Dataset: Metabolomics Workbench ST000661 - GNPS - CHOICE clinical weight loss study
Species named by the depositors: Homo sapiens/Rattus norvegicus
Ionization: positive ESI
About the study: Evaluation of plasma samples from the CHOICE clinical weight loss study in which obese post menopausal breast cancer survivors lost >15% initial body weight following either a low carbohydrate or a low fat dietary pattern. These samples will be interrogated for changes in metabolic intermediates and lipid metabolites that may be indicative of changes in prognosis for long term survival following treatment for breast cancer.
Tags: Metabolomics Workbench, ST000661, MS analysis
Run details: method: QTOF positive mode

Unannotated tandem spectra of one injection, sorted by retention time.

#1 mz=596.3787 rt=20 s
<mz_values>89.0616 133.0869 177.1122 221.1374 243.1518 309.1906 353.2133 585.0266 590.7014 596.3777</mz_values>
<intensity_values>13 23 15 10 4 5 5 6 28 100</intensity_values>

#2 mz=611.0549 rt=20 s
<mz_values>89.0619 133.0864 177.1116 221.1378 265.1635 267.1677 605.3804 606.6335 609.1357 611.0536</mz_values>
<intensity_values>14 29 19 11 6 6 31 7 5 100</intensity_values>

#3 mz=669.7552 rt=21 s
<mz_values>89.0620 133.0859 177.1120 221.1378 265.1627 267.1796 397.2386 664.0792 667.6367 669.7565</mz_values>
<intensity_values>11 20 11 6 4 5 5 19 4 100</intensity_values>

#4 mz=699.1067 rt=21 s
<mz_values>89.0615 133.0871 177.1118 221.1378 267.1689 608.3781 681.4438 693.4351 696.4436 699.1071</mz_values>
<intensity_values>6 16 8 6 4 3 3 11 4 100</intensity_values>

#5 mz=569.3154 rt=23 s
<mz_values>291.0326 373.0715 389.0409 470.9851 471.0258 471.1428 487.0416 509.1393 551.2570 569.3104</mz_values>
<intensity_values>6 18 15 5 22 21 20 17 6 100</intensity_values>

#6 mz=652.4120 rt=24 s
<mz_values>87.0488 89.0612 133.0851 177.1173 221.1393 316.9184 456.1190 554.1489 635.3838 652.4050</mz_values>
<intensity_values>6 8 9 16 7 7 12 7 27 100</intensity_values>

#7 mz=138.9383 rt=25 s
<mz_values>55.0601 67.0586 94.9315 96.0877 97.0782 111.0933 138.9399</mz_values>
<intensity_values>6 4 31 3 10 6 100</intensity_values>

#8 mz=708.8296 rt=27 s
<mz_values>176.8762 218.9437 234.9159 316.9193 332.8917 414.8951 512.8788 610.7687 610.8533 708.8269</mz_values>
<intensity_values>19 20 70 60 82 44 100 31 59 47</intensity_values>

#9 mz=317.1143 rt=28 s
<mz_values>120.0891 136.9412 176.8703 178.8758 183.1105 218.9426 218.9809 234.0573 234.9157 256.9717</mz_values>
<intensity_values>2 100 7 4 3 45 6 3 20 3</intensity_values>

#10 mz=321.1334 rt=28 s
<mz_values>100.0791 136.9397 138.9433 160.9004 176.8775 221.0293 223.0358 238.0401 303.2065 321.1331</mz_values>
<intensity_values>2 2 6 18 5 3 9 3 2 100</intensity_values>

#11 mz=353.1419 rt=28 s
<mz_values>96.9284 111.0505 249.1677 270.9483 292.9997 293.1071 299.2038 311.1487 317.2088 335.2181</mz_values>
<intensity_values>8 10 12 100 13 10 13 10 45 14</intensity_values>

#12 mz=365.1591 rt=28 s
<mz_values>149.1491 160.9049 193.0866 195.0399 261.1566 305.1649 347.2513 348.1702 348.2281 348.2397</mz_values>
<intensity_values>44 11 12 12 58 62 75 67 100 50</intensity_values>

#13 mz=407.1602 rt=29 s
<mz_values>59.0620 98.1167 116.9708 136.9392 166.9496 195.0378 213.1720 319.1141 389.1440 389.1968</mz_values>
<intensity_values>28 24 13 21 8 100 18 33 84 24</intensity_values>

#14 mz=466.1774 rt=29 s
<mz_values>83.0501 141.0666 175.0142 260.9951 337.0223 393.0857 449.1491 466.1774</mz_values>
<intensity_values>4 1 2 2 33 100 68 31</intensity_values>

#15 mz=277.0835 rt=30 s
<mz_values>119.0888 176.8694 218.1510 259.1364 277.0872</mz_values>
<intensity_values>8 2 7 5 100</intensity_values>

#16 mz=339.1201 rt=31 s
<mz_values>98.9785 154.9335 158.9966 197.0849 256.9638 274.9784 279.0894 279.1708 297.9827 339.1205</mz_values>
<intensity_values>6 9 6 14 49 11 11 8 11 100</intensity_values>

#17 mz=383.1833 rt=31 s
<mz_values>145.0993 167.1178 295.1163 323.1220 323.1544 323.2336 347.2602 351.1967 365.2501 383.1816</mz_values>
<intensity_values>7 23 5 11 18 11 5 48 13 100</intensity_values>

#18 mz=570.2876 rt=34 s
<mz_values>116.9691 134.9794 152.9899 195.0368 376.2601 570.2881</mz_values>
<intensity_values>12 2 1 100 2 64</intensity_values>

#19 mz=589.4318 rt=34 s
<mz_values>116.9709 154.1229 155.1070 170.1528 172.1318 195.0360 196.1691 214.1805 376.2601 589.4310</mz_values>
<intensity_values>2 22 3 3 2 6 6 100 27 67</intensity_values>

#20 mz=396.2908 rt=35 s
<mz_values>209.1285 218.1288 275.1756 292.2019 293.1860 302.1864 376.2591 378.2663 379.2683 396.2961</mz_values>
<intensity_values>9 5 9 10 9 16 25 14 100 10</intensity_values>

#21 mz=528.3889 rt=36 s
<mz_values>153.1041 153.1404 334.2357 415.2070 510.3489 528.3920</mz_values>
<intensity_values>11 100 10 3 6 86</intensity_values>

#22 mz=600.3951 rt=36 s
<mz_values>133.0854 177.1105 224.1635 225.1672 233.1944 277.2193 309.1912 557.3456 594.7226 600.3976</mz_values>
<intensity_values>5 5 11 9 4 5 5 4 12 100</intensity_values>

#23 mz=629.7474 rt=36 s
<mz_values>89.0612 133.0881 177.1084 253.1959 253.2290 254.2287 376.2614 586.6888 624.0767 629.7455</mz_values>
<intensity_values>10 12 8 10 9 7 15 10 20 100</intensity_values>

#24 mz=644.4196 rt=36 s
<mz_values>89.0624 133.0861 177.1159 233.1927 269.1976 269.2251 277.2094 601.3658 638.7430 644.4218</mz_values>
<intensity_values>4 5 4 11 5 4 3 3 18 100</intensity_values>

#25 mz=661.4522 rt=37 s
<mz_values>112.0398 208.1322 208.1696 226.1457 268.1918 285.3072 286.2007 376.2604 527.1580 661.4521</mz_values>
<intensity_values>4 17 2 17 61 3 44 21 5 100</intensity_values>

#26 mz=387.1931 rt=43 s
<mz_values>71.0520 83.0526 147.1165 175.0165 227.0464 231.0773 275.0677 330.0898 331.1309 387.1929</mz_values>
<intensity_values>2 2 1 39 3 7 12 2 100 94</intensity_values>

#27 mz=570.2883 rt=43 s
<mz_values>116.9684 134.9794 152.9895 195.0364 376.2607 570.2890</mz_values>
<intensity_values>12 2 1 100 2 80</intensity_values>

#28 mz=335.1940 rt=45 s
<mz_values>59.0643 192.1821 214.9613 232.9993 256.9766 282.2569 299.2012 317.1752 317.2012 335.1954</mz_values>
<intensity_values>6 11 8 8 9 27 19 92 5 100</intensity_values>

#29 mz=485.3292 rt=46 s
<mz_values>99.0929 130.0504 147.0770 195.0409 201.0867 290.2684 291.2715 325.0893 425.2452 485.3281</mz_values>
<intensity_values>17 24 25 17 18 17 27 30 21 100</intensity_values>

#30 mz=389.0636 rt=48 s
<mz_values>116.9689 134.9794 152.9900 195.0364 329.0102 371.0544 389.0638</mz_values>
<intensity_values>34 4 3 100 2 15 5</intensity_values>
